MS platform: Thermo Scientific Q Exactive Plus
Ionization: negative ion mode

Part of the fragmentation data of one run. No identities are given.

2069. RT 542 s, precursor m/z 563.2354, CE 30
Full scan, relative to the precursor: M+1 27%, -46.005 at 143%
abundant, above 50% of base peak: 78.095 96.960 104.992 111.137 270.183.

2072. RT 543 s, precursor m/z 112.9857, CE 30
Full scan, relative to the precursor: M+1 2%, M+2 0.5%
abundant, above 50% of base peak: 56.276 88.508 99.430 109.522.

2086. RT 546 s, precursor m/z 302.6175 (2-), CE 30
abundant, above 50% of base peak: 302.617. less abundant, 15-50%: 96.960. low abundance, below 15%: 70.622 79.957 95.192 101.418 109.360 126.981 142.020 172.794 178.018 190.746 207.021 211.076 213.093 257.081 275.093 313.148 358.205 508.276 509.273.

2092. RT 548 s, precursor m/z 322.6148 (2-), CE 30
abundant, above 50% of base peak: 292.604 322.615. less abundant, 15-50%: 96.960 293.106 293.611 488.249. low abundance, below 15%: 68.450 178.018 292.571 489.255.

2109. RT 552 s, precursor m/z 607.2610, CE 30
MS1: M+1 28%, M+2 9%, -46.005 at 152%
abundant, above 50% of base peak: 55.692 67.277 72.132 75.759 83.490 102.704.

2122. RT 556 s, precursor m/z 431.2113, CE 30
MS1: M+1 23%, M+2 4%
abundant, above 50% of base peak: 431.211. less abundant, 15-50%: 96.960.

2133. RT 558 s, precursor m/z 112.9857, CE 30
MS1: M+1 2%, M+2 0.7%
abundant, above 50% of base peak: 55.034 65.789 71.070 76.633 79.007.

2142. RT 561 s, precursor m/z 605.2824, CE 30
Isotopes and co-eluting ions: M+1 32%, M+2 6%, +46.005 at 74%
abundant, above 50% of base peak: 121.030 605.282. low abundance, below 15%: 59.014 61.030 105.056 122.033.

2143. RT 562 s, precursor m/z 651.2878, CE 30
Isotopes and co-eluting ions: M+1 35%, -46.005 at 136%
abundant, above 50% of base peak: 51.946 101.951 302.794 352.238 451.967 542.236.

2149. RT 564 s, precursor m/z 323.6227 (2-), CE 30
abundant, above 50% of base peak: 293.612 323.623. less abundant, 15-50%: 96.960 294.114. low abundance, below 15%: 68.444 97.437 97.443 178.019 490.263 588.471.

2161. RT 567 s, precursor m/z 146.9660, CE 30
abundant, above 50% of base peak: 61.988. low abundance, below 15%: 58.959 87.925 102.949 123.946 146.968.

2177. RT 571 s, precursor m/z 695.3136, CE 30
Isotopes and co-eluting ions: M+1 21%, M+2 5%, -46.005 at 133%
abundant, above 50% of base peak: 363.134 611.285. less abundant, 15-50%: 61.988 193.089 210.933 319.144 400.277 598.763 611.956.

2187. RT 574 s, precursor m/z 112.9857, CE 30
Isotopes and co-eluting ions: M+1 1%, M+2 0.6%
abundant, above 50% of base peak: 68.137 68.141 97.441. less abundant, 15-50%: 57.084 57.302 72.267 74.626 85.799 88.660 97.436.

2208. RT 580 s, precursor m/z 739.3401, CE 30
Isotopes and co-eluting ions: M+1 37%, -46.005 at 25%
abundant, above 50% of base peak: 62.665 69.567 70.693 97.441 140.128.

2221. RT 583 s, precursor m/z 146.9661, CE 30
abundant, above 50% of base peak: 61.988. low abundance, below 15%: 87.925 102.949 123.947 146.966.

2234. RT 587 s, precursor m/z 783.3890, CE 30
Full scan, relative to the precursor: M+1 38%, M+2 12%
abundant, above 50% of base peak: 54.664 73.282 73.785 74.854 77.456 84.240 163.129 656.731.

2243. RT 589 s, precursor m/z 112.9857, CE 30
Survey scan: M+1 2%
abundant, above 50% of base peak: 90.959 94.779.

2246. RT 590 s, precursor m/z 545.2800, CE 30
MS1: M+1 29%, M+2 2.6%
abundant, above 50% of base peak: 96.960 545.279. low abundance, below 15%: 162.827 293.206.

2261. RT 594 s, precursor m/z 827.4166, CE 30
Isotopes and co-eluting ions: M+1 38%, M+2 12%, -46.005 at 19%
abundant, above 50% of base peak: 200.034 429.691 521.340 772.230.

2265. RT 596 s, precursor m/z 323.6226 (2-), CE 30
abundant, above 50% of base peak: 293.612 323.622. less abundant, 15-50%: 96.960 294.114. low abundance, below 15%: 68.302 97.442 178.019 183.089 287.527 294.611 490.264 491.265.

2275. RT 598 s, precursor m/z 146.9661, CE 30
abundant, above 50% of base peak: 61.988. low abundance, below 15%: 87.925 102.949 123.946.

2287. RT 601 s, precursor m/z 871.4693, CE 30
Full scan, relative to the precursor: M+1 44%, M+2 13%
abundant, above 50% of base peak: 68.085. less abundant, 15-50%: 137.902 150.948 163.071 223.799 336.811 421.792 422.328 425.147 635.593 681.709 772.671. low abundance, below 15%: 131.022.

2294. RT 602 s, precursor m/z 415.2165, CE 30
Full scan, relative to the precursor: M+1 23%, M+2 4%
abundant, above 50% of base peak: 415.217. less abundant, 15-50%: 96.960.

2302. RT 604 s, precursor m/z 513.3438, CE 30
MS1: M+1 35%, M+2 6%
abundant, above 50% of base peak: 67.904 513.347. less abundant, 15-50%: 96.960 467.338. low abundance, below 15%: 241.282 382.090 435.875.

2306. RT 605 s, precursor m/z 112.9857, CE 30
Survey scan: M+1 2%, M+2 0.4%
abundant, above 50% of base peak: 56.308 59.646 70.422 75.716 88.846 97.440 105.365.

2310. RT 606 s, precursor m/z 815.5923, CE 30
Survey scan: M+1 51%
abundant, above 50% of base peak: 407.280. low abundance, below 15%: 408.284.

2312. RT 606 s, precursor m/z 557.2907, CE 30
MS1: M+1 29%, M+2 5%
abundant, above 50% of base peak: 557.291. less abundant, 15-50%: 80.965. low abundance, below 15%: 61.924 68.048 68.968 85.041 221.215 458.441 511.199 513.198.

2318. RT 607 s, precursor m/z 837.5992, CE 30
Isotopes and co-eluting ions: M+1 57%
abundant, above 50% of base peak: 407.281 837.599. less abundant, 15-50%: 408.284. low abundance, below 15%: 93.059 93.065 343.266 361.277 429.197 429.262.

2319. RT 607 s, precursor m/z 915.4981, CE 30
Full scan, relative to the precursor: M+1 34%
abundant, above 50% of base peak: 372.442 507.205 649.950 869.542. less abundant, 15-50%: 70.920.

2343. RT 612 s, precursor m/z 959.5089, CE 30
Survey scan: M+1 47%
abundant, above 50% of base peak: 109.103 113.034 114.981 250.072 375.870 385.777 539.266 543.277 557.035.

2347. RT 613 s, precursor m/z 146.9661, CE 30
abundant, above 50% of base peak: 61.988. low abundance, below 15%: 87.925 102.949.

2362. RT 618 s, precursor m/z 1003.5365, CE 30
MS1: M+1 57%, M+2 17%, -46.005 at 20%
abundant, above 50% of base peak: 213.777 283.057 285.792 303.922 883.842.

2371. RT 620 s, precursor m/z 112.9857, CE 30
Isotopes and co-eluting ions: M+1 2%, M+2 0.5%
abundant, above 50% of base peak: 67.004 92.883 106.251.

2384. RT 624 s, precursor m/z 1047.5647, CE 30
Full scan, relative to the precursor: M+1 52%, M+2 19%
abundant, above 50% of base peak: 109.859 181.191 204.017 310.804 826.584 946.551.

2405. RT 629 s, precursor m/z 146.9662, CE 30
abundant, above 50% of base peak: 61.988. low abundance, below 15%: 87.926 102.949 123.947.

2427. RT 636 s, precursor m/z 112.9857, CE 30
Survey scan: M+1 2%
abundant, above 50% of base peak: 70.553 80.499 82.760 84.080 86.867 103.704.

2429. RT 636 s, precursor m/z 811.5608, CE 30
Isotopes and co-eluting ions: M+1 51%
abundant, above 50% of base peak: 405.265. low abundance, below 15%: 67.981 406.268.

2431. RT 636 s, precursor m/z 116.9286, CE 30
abundant, above 50% of base peak: 52.866 57.049 62.541 63.821 67.663 71.339 72.058 78.505 108.614.

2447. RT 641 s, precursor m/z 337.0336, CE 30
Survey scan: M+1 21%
abundant, above 50% of base peak: 269.046. low abundance, below 15%: 270.049.

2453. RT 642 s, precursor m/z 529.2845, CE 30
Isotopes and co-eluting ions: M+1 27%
abundant, above 50% of base peak: 529.284. less abundant, 15-50%: 96.960. low abundance, below 15%: 58.812 69.222 97.439 107.435 406.268.

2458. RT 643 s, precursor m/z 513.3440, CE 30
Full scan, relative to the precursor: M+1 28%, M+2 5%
abundant, above 50% of base peak: 67.903 467.340 513.351. less abundant, 15-50%: 67.907 96.960. low abundance, below 15%: 66.052 137.062 468.344 508.199.

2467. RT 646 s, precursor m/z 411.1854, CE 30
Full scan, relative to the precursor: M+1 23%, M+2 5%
abundant, above 50% of base peak: 411.185. less abundant, 15-50%: 96.960. low abundance, below 15%: 146.937 167.164.

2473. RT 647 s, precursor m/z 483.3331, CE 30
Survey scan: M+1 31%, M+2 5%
abundant, above 50% of base peak: 483.336. less abundant, 15-50%: 67.986 67.990. low abundance, below 15%: 294.050 394.872.

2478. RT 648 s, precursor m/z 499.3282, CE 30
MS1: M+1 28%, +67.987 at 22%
abundant, above 50% of base peak: 67.927 67.932 499.333. less abundant, 15-50%: 68.945 96.960 207.880 298.285 320.000 491.342.

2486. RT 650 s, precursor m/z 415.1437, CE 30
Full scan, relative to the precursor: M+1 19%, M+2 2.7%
abundant, above 50% of base peak: 415.143. less abundant, 15-50%: 79.957 96.960. low abundance, below 15%: 67.995 84.976 163.077 179.072 253.748 258.163 259.029 273.186 317.178 373.087.

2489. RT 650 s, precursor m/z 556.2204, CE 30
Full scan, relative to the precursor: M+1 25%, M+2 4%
abundant, above 50% of base peak: 471.242 493.225. less abundant, 15-50%: 96.960 556.217. low abundance, below 15%: 74.873 79.957 93.976 109.042 154.063 472.243 493.284 494.227.

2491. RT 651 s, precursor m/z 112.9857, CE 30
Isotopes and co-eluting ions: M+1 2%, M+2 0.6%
abundant, above 50% of base peak: 51.015 58.010 76.952 92.037.

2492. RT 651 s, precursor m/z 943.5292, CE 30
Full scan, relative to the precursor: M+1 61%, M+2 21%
abundant, above 50% of base peak: 471.242. less abundant, 15-50%: 96.960. low abundance, below 15%: 67.952 67.956 472.246.

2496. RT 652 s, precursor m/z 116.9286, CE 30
abundant, above 50% of base peak: 56.171 59.405 67.077 69.055 97.437 97.442. less abundant, 15-50%: 74.347 86.861.

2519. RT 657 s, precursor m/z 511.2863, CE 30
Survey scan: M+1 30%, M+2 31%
abundant, above 50% of base peak: 120.012. less abundant, 15-50%: 67.909 368.190. low abundance, below 15%: 52.068 52.070 53.079 67.039 67.905 67.913 73.012 96.960 128.053 134.029 315.311 338.145 407.281.

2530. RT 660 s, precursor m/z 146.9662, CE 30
abundant, above 50% of base peak: 61.988. less abundant, 15-50%: 102.949. low abundance, below 15%: 58.959 87.925 123.947.
